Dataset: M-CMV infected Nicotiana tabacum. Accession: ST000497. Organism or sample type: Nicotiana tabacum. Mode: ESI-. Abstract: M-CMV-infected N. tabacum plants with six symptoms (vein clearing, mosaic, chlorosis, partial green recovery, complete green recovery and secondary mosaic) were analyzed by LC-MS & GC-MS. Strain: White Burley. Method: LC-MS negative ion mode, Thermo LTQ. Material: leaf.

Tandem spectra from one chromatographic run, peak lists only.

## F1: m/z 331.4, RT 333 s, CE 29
313.3 100
314.3 23
331.3 25

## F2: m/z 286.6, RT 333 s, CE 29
82.9 1
100.0 1
108.8 1
138.9 2
149.1 3
151.1 3
176.9 2
199.2 1
200.0 1
203.1 3
209.2 1
217.1 4
226.0 2
227.0 2
239.2 100
240.4 20
241.3 3
243.3 1
245.1 1
253.3 2
257.0 1
266.3 44
267.3 17
268.1 12
269.3 4
271.1 4
286.4 53

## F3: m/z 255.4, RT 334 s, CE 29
237.2 8
238.2 1
255.2 100

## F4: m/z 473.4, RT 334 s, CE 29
205.1 13
206.2 3
267.1 4
268.1 1
416.3 1
443.4 2
444.5 1
457.4 12
458.4 16
459.5 4
473.3 100

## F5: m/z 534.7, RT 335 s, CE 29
235.0 9
255.1 100
256.2 21
275.1 3
281.1 2
297.1 6
299.3 8
303.1 2
365.2 2
367.4 2
400.9 5
402.6 4
403.3 23
416.4 2
443.3 5
444.6 3
447.4 3
473.5 12
490.4 4
495.4 3
501.4 2
502.4 5
503.4 2
504.6 3
515.3 4
516.6 3
517.5 5
534.3 2

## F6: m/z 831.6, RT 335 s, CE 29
241.0 14
242.1 1
255.1 45
256.2 4
277.2 16
278.3 2
297.0 11
315.1 2
391.2 57
392.3 9
409.4 2
413.2 8
414.3 2
553.4 100
554.5 23
571.3 20
572.5 6
575.4 23
576.4 4
593.3 3
695.2 3
699.6 52
700.7 12
741.7 51
742.7 14
754.5 4

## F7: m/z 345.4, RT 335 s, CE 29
313.3 100
314.3 22
327.2 1
331.2 27
332.3 8

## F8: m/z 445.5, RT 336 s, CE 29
191.1 12
192.0 1
295.3 5
296.4 1
313.4 100
314.3 20
331.2 18
332.3 5
415.4 39
416.3 13
427.5 14
428.4 4

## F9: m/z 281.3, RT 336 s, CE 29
95.1 2
97.0 2
124.7 2
141.0 2
149.1 2
153.1 3
171.0 1
183.0 1
190.9 3
208.9 1
211.2 3
211.9 1
219.1 3
224.2 1
236.3 1
237.3 4
245.2 1
252.0 1
253.4 3
254.2 1
260.2 1
261.4 1
262.6 14
263.3 78
264.7 14
277.2 1
279.4 3
281.2 100

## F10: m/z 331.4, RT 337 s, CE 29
313.3 100
314.3 23
331.3 25

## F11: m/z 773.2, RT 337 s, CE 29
277.2 100
513.1 9
641.7 5

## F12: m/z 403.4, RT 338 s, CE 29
148.9 11
149.9 1
295.3 1
313.4 79
314.3 17
331.3 16
332.3 4
385.4 2
387.3 100
388.3 34
